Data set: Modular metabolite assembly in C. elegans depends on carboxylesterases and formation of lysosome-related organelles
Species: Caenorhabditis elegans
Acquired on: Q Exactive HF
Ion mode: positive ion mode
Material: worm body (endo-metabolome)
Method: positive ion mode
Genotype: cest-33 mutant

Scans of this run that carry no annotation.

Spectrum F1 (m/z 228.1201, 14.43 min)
strong (>30%): 57.0703 217.1140 228.1202
medium (5-30%): 90.9740 116.1401 200.0951 208.1088
weak (<5%): 71.0857 91.9772 183.0849 208.1042 209.1008 213.0966 226.1190

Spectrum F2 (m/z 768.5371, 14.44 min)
strong (>30%): 184.0733
medium (5-30%): 86.0952 124.9980 376.2595
weak (<5%): 60.0811

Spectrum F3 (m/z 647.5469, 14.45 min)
strong (>30%): 254.2843 272.2949 376.2596
medium (5-30%): 57.0703 69.0701 83.0849 184.0734 302.1865
weak (<5%): 55.0546 97.0970 209.1285

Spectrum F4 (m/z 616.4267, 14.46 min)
strong (>30%): 59.0495 87.0422 89.0578
medium (5-30%): 57.0339 73.0285 86.0952 117.0876 129.0891 147.1016 184.0734 205.1435 250.2530
weak (<5%): 101.0546 131.1058

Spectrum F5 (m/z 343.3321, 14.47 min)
strong (>30%): 70.0653 296.2948 325.3214
medium (5-30%): 57.0702 58.0655 71.0856 88.0738 184.0733 326.3054 343.3320

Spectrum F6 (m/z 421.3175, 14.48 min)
strong (>30%): 376.2596
medium (5-30%): 57.0703 86.0952 184.0734 209.1285 292.2020 293.1859 302.1863
weak (<5%): 275.1754

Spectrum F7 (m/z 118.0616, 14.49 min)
strong (>30%): 58.0655 59.0733 118.0617
medium (5-30%): 53.0390 62.0740 72.0809 95.0457 100.1077

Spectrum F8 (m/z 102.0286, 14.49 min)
strong (>30%): 56.9652 58.0655 79.0179 87.0660
medium (5-30%): 56.0499 57.0703 59.0733 60.0447 70.0128 72.0445 74.0602 74.0965 84.0796 88.0212

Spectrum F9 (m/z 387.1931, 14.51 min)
strong (>30%): 175.0155 331.1305
medium (5-30%): 57.0702 71.0493 83.0485 231.0781 275.0678 387.1931
weak (<5%): 101.0545

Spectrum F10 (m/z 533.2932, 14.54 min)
strong (>30%): 533.2931
medium (5-30%): 184.0733 487.2877
weak (<5%): 86.0951 104.1016 124.9980 125.0555 139.0730 183.0627 325.1984 383.2402 429.2465 441.2821 487.3231

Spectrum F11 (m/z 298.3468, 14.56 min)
strong (>30%): 186.2216 298.3469
medium (5-30%): 57.0702 71.0857 102.1225
weak (<5%): 62.0603 85.0999

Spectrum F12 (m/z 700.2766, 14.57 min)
strong (>30%): 172.9523 184.0733 538.2239 700.2763
medium (5-30%): 56.9651 86.0952 154.9417 190.9628 195.9682 228.9785 373.0202 446.1767 464.1873 482.1978

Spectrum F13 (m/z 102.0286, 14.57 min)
strong (>30%): 56.9652 58.0655 79.0179 87.0660
medium (5-30%): 56.0499 57.0703 59.0733 60.0447 70.0128 72.0446 72.0809 74.0602 74.0965 88.0212

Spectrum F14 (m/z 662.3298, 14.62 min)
strong (>30%): 328.2636
medium (5-30%): 67.0545 79.0543 81.0693 91.0516 93.0665 98.0558 184.0734
weak (<5%): 95.0820

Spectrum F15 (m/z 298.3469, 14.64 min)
strong (>30%): 298.3470
medium (5-30%): 57.0703 71.0857 186.2217
weak (<5%): 85.1000 102.1225 184.2059

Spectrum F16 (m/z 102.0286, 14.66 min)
strong (>30%): 56.9652 58.0655 79.0179 87.0660
medium (5-30%): 56.0499 57.0703 59.0733 60.0447 60.0811 70.0128 72.0445 74.0602 74.0966 88.0213

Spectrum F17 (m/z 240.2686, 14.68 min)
strong (>30%): 240.2685
medium (5-30%): 55.0546 57.0702 69.0701 83.0849 97.0969
weak (<5%): 71.0857 85.0999 111.1127

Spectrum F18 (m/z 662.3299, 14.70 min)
strong (>30%): 328.2634
medium (5-30%): 67.0544 79.0542 81.0693 86.0951 91.0516 93.0665 98.0557 184.0733 250.2528
weak (<5%): 95.0820 124.9980

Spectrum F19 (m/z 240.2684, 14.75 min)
strong (>30%): 240.2686
medium (5-30%): 55.0546 57.0703 69.0701 83.0849 97.0969
weak (<5%): 71.0857 85.1000 111.1127

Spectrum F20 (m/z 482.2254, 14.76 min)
strong (>30%): 198.9742 482.2253
medium (5-30%): 86.0951 110.0672 124.9357 184.0733 216.9848 408.1886
weak (<5%): 104.1016 142.9481

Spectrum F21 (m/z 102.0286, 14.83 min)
strong (>30%): 56.9652 58.0655 79.0179 87.0660
medium (5-30%): 56.0499 59.0733 60.0447 70.0128 72.0445 74.0602 74.0965 84.0796 88.0212
weak (<5%): 72.0809

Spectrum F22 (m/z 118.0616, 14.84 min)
strong (>30%): 58.0655 59.0733 118.0616
medium (5-30%): 53.0390 72.0809 95.0456 100.1077 105.0400
weak (<5%): 62.0745

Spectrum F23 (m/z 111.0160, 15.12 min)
strong (>30%): 88.0023 97.0053
medium (5-30%): 55.0182 55.0546 69.0336 69.0700 83.0486 91.0516 93.0665 111.0162

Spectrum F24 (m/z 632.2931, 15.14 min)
strong (>30%): 104.1016 505.2325
medium (5-30%): 86.0952 146.9818 184.0734 483.1880 564.3058

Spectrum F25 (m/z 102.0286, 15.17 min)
strong (>30%): 56.9652 58.0655 79.0179 87.0660
medium (5-30%): 56.0499 59.0733 60.0447 60.0811 70.0127 72.0446 74.0601 74.0965 84.0796 88.0212

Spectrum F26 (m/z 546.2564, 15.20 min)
strong (>30%): 124.9357 167.9797 546.2565
medium (5-30%): 142.9481 184.0733 185.9903 485.2039 503.2144
weak (<5%): 86.0952

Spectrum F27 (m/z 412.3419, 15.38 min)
strong (>30%): 85.0272 412.3421
medium (5-30%): 60.0811 184.0734

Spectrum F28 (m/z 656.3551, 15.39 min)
strong (>30%): 184.0733
medium (5-30%): 60.0811 86.0952 124.9980

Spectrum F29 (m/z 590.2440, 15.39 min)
strong (>30%): 124.9357 522.2566
medium (5-30%): 142.9481 167.9797 184.0733 185.9903 461.2037
weak (<5%): 86.0952

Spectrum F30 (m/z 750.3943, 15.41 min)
strong (>30%): 567.3288
medium (5-30%): 86.0951 146.9817 184.0733 691.3211
weak (<5%): 71.0731 546.2564

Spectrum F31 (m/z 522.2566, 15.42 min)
strong (>30%): 124.9357 167.9796 522.2564
medium (5-30%): 142.9480 184.0733 185.9902 461.2037 479.2146
weak (<5%): 86.0951 124.9980

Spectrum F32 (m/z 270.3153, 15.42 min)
strong (>30%): 270.3154
medium (5-30%): 186.2216
weak (<5%): 56.9651 57.0702 85.0999 102.1225 136.9311 154.9416 172.9522 184.2058 210.9677 228.9786

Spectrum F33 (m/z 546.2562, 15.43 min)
strong (>30%): 124.9357 167.9797 184.0733 485.2038 546.2564
medium (5-30%): 86.0951 104.1016 124.9980 142.9481 185.0766 185.9902 186.0773 503.2143
weak (<5%): 87.0979

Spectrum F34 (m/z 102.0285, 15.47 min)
strong (>30%): 56.9651 58.0654 79.0178 87.0659
medium (5-30%): 56.0498 59.0732 60.0447 70.0127 72.0445 74.0601 74.0965 84.0795 88.0211
weak (<5%): 60.0811

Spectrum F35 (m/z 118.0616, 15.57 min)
strong (>30%): 58.0655 59.0733 118.0617
medium (5-30%): 53.0390 72.0809 95.0456 100.1077
weak (<5%): 62.0736

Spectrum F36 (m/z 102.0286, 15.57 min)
strong (>30%): 56.9651 58.0655 79.0179 87.0660
medium (5-30%): 56.0499 59.0733 60.0447 60.0811 70.0128 72.0445 74.0601 74.0965 84.0795 88.0212

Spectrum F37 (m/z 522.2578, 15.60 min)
strong (>30%): 167.9797 184.0733 195.0029 461.2037 522.2566
medium (5-30%): 62.9820 86.0951 124.9357 124.9980 185.0765 186.0774
weak (<5%): 104.1016 350.2455 479.2149

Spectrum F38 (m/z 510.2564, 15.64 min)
strong (>30%): 124.9357 167.9798 510.2567
medium (5-30%): 86.0952 104.1016 142.9482 184.0734 185.9903 449.2040 467.2147
weak (<5%): 124.9981

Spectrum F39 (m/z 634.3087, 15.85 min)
strong (>30%): 86.0951 104.1016 184.0733 507.2481
medium (5-30%): 60.0811 124.9980 146.9817 250.2528 498.2564 566.3212
weak (<5%): 71.0731 485.2037

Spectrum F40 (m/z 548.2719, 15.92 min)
strong (>30%): 124.9357 167.9797 548.2722
medium (5-30%): 142.9481 185.9903 487.2195 505.2299
weak (<5%): 184.0733

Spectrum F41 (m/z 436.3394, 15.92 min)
strong (>30%): 184.0732 377.2661
medium (5-30%): 86.0951 107.0055 124.9980
weak (<5%): 60.0811 70.0653 100.1077

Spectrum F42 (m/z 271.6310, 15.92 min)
strong (>30%): 136.9311 154.9417 172.9523 186.2217 187.2249 210.9680
medium (5-30%): 56.9651 57.0702 81.0693 102.1223 177.9577 195.9682 228.9783 233.9838

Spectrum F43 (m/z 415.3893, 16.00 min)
strong (>30%): 85.0272 117.0988 415.3892
medium (5-30%): 58.0655 60.0811 81.0693 86.0305 86.0951 184.0733 341.1787 383.3631 397.3658
weak (<5%): 69.0700 356.2875

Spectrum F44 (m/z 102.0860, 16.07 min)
strong (>30%): 102.0861
medium (5-30%): 56.9652 58.0655 79.0179 87.0660
weak (<5%): 56.0499 57.0703 59.0733 60.0447 70.0128 72.0445 74.0602 74.0965 88.0212

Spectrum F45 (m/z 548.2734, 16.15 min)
strong (>30%): 184.0733 185.0767 487.2195 548.2722
medium (5-30%): 60.0811 86.0952 87.0979 124.9357 124.9980 167.9797 186.0774

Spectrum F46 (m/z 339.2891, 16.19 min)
strong (>30%): 55.0546 69.0700 81.0693 83.0849 95.0820 339.2894
medium (5-30%): 57.0338 57.0702 67.0544 71.0857 97.0969 109.0972 121.0985 135.1158

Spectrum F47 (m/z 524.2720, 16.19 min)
strong (>30%): 124.9357 167.9797 524.2722
medium (5-30%): 142.9481 185.9902 463.2193 481.2301
weak (<5%): 184.0733 195.0028 198.9742

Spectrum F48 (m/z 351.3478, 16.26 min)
strong (>30%): 70.0653 112.0828
medium (5-30%): 319.3108

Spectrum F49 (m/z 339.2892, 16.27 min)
strong (>30%): 55.0546 69.0701 81.0693 83.0849 95.0820 339.2894
medium (5-30%): 57.0339 57.0702 67.0544 93.0665 97.0969 109.0972 121.0985 135.1158

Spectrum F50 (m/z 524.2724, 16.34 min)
strong (>30%): 124.9357 167.9797 524.2723
medium (5-30%): 86.0952 142.9481 184.0734 185.9903 195.0029 463.2195 481.2306
weak (<5%): 95.0821 104.1016 124.9981

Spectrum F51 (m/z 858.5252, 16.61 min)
strong (>30%): 184.0733
medium (5-30%): 86.0951 124.9980
weak (<5%): 60.0811

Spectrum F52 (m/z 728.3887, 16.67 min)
strong (>30%): 545.3236
medium (5-30%): 86.0952 146.9818 184.0733 587.5031 669.3142
weak (<5%): 71.0731

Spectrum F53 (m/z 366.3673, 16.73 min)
strong (>30%): 70.0653
medium (5-30%): 67.0545 69.0701 71.0686 81.0693 95.0821 112.0828 113.0861
weak (<5%): 55.0546

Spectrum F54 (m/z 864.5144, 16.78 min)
strong (>30%): 86.0952 184.0734 681.4483
medium (5-30%): 71.0731 91.0516 124.9981 146.9818 805.4384
weak (<5%): 67.0544

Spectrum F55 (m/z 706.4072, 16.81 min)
strong (>30%): 184.0733
medium (5-30%): 60.0811 86.0952 124.9980

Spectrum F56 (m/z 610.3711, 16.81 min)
strong (>30%): 184.0733
medium (5-30%): 86.0951 124.9980
weak (<5%): 60.0811

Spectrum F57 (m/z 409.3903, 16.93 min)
strong (>30%): 70.0653 112.0828

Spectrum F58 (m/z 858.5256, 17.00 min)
strong (>30%): 184.0732
medium (5-30%): 86.0951 124.9980
weak (<5%): 60.0811

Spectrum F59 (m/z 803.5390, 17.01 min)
strong (>30%): 86.0951 146.9817 184.0733 620.4724
medium (5-30%): 67.0544 71.0731 81.0693 87.0978 91.0515 124.9979 185.0766 598.4905 619.4692 744.4647

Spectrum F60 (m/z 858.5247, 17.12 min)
strong (>30%): 184.0733
medium (5-30%): 86.0952 124.9980
weak (<5%): 60.0811

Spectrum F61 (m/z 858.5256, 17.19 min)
strong (>30%): 184.0734
medium (5-30%): 86.0952 124.9981
weak (<5%): 60.0811

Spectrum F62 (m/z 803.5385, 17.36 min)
strong (>30%): 86.0951 146.9818 184.0733 620.4726
medium (5-30%): 67.0544 71.0731 81.0693 87.0979 91.0515 95.0820 124.9980 598.4907 619.4694 744.4649

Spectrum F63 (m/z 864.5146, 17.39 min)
strong (>30%): 86.0951 184.0733 681.4478
medium (5-30%): 71.0731 91.0516 124.9980 146.9817 796.4855 805.4374
weak (<5%): 67.0544 79.0542

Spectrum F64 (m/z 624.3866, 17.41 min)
strong (>30%): 184.0732
medium (5-30%): 60.0811 86.0951 124.9980

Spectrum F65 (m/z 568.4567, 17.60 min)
strong (>30%): 102.0861 123.1142 311.2945 368.3525 568.4570
medium (5-30%): 57.0703 81.0693 84.0796 95.0821
weak (<5%): 62.0603 67.0545 394.3681

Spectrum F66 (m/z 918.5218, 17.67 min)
strong (>30%): 86.0951 146.9817 184.0733 667.4689
medium (5-30%): 67.0544 71.0731 79.0542 91.0515 93.0664 124.9980 645.4871 735.4789 791.4611 850.5346

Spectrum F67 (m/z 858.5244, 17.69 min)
strong (>30%): 184.0733
medium (5-30%): 86.0951 124.9980
weak (<5%): 60.0811

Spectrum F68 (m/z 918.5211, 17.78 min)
strong (>30%): 86.0951 146.9818 184.0733 667.4692
medium (5-30%): 67.0544 71.0731 79.0542 91.0516 93.0665 124.9980 645.4871 735.4796 791.4614 850.5350

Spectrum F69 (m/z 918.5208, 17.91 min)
strong (>30%): 86.0952 146.9818 184.0734 667.4693 791.4615
medium (5-30%): 67.0544 71.0731 79.0542 91.0516 93.0665 124.9980 645.4874 735.4799 850.5351

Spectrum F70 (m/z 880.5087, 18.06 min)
strong (>30%): 86.0952 146.9818 184.0733 697.4414
medium (5-30%): 67.0544 71.0731 79.0543 91.0516 124.9980 531.3080 559.2429 571.3392 655.3000 679.4315

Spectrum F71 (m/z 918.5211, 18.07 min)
strong (>30%): 86.0951 146.9817 184.0733 667.4690 791.4610
medium (5-30%): 67.0544 71.0731 79.0542 91.0515 93.0664 124.9980 645.4871 735.4797 850.5345

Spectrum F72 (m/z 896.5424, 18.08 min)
strong (>30%): 86.0951 146.9817 184.0733 645.4846 713.4374 769.4768
medium (5-30%): 67.0544 71.0731 81.0693 91.0515 104.1016 124.9980 623.5028 828.5502

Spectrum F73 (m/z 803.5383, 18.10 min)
strong (>30%): 86.0952 146.9818 184.0733 620.4727
medium (5-30%): 57.0702 67.0544 71.0731 81.0693 87.0979 91.0516 95.0820 598.4908 619.4694 744.4648

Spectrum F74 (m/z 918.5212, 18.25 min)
strong (>30%): 86.0951 146.9817 184.0733 667.4691 791.4614
medium (5-30%): 67.0544 71.0731 79.0542 91.0515 93.0665 124.9980 645.4871 735.4796 850.5347

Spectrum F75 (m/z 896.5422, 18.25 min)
strong (>30%): 86.0951 146.9817 184.0733 645.4847 713.4373 769.4769
medium (5-30%): 67.0544 71.0731 81.0693 91.0515 104.1016 124.9980 623.5028 828.5504

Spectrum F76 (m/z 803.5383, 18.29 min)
strong (>30%): 86.0951 146.9818 184.0733 620.4727
medium (5-30%): 67.0544 71.0731 81.0693 87.0979 91.0516 95.0820 124.9980 598.4907 619.4694 744.4649

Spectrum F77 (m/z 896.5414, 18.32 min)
strong (>30%): 86.0952 146.9818 184.0734 645.4852 713.4377 769.4775
medium (5-30%): 67.0545 71.0731 81.0693 91.0516 104.1017 124.9981 623.5034 828.5510

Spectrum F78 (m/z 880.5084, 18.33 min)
strong (>30%): 86.0951 146.9817 184.0733 697.4409
medium (5-30%): 71.0731 79.0542 91.0515 124.9980 531.3078 655.3001 679.4313 821.4520
weak (<5%): 81.0693 95.0820

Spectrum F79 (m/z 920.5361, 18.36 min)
strong (>30%): 86.0952 146.9818 184.0733 669.4843 793.4764
medium (5-30%): 67.0545 71.0731 79.0543 81.0693 91.0516 93.0665 124.9980 647.5029 852.5498

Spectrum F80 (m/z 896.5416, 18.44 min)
strong (>30%): 86.0951 146.9817 184.0733 645.4848 713.4372 769.4771
medium (5-30%): 67.0544 71.0731 81.0693 91.0515 104.1016 124.9980 623.5030 828.5505

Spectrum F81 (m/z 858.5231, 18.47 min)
strong (>30%): 86.0951 184.0733
medium (5-30%): 124.9980
weak (<5%): 60.0811 146.9817 607.4694 675.4940

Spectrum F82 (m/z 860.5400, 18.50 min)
strong (>30%): 184.0733
medium (5-30%): 86.0952 124.9980
weak (<5%): 60.0811

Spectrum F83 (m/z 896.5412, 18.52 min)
strong (>30%): 86.0952 146.9818 184.0734 645.4850 713.4378 769.4774
medium (5-30%): 67.0545 71.0731 81.0693 91.0516 95.0821 104.1016 623.5032 828.5508

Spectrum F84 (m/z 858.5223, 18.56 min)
strong (>30%): 86.0952 184.0733
medium (5-30%): 124.9981 146.9818 607.4694 675.4945
weak (<5%): 60.0811

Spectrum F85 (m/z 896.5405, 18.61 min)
strong (>30%): 86.0951 146.9818 184.0733 645.4849 713.4374 769.4772
medium (5-30%): 67.0544 71.0731 81.0693 91.0516 104.1016 124.9980 623.5031 828.5506

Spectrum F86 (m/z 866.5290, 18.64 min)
strong (>30%): 86.0952 184.0734 683.4639
medium (5-30%): 71.0731 91.0516 124.9981 146.9818 807.4545
weak (<5%): 67.0545

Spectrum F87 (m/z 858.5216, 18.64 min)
strong (>30%): 86.0952 184.0733
medium (5-30%): 124.9980 146.9818 607.4694 675.4581 675.4944
weak (<5%): 60.0811 71.0731 587.3705 731.4613

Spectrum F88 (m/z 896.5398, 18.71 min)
strong (>30%): 86.0952 146.9818 184.0733 645.4849 713.4375 769.4772
medium (5-30%): 67.0544 71.0731 81.0693 91.0516 95.0820 124.9980 623.5030 828.5505

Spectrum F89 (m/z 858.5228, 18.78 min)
strong (>30%): 86.0952 184.0733
medium (5-30%): 124.9980 146.9818 675.4940
weak (<5%): 60.0811 607.4694

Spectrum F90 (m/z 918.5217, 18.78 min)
strong (>30%): 86.0951 146.9818 184.0733 667.4692
medium (5-30%): 67.0544 71.0731 79.0542 91.0516 93.0665 105.0653 645.4871 735.4791 791.4615 850.5349

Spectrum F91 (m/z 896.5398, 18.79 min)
strong (>30%): 86.0951 146.9817 184.0733 645.4848 769.4770
medium (5-30%): 67.0544 71.0731 81.0693 91.0516 95.0820 124.9980 623.5030 713.4369 828.5505
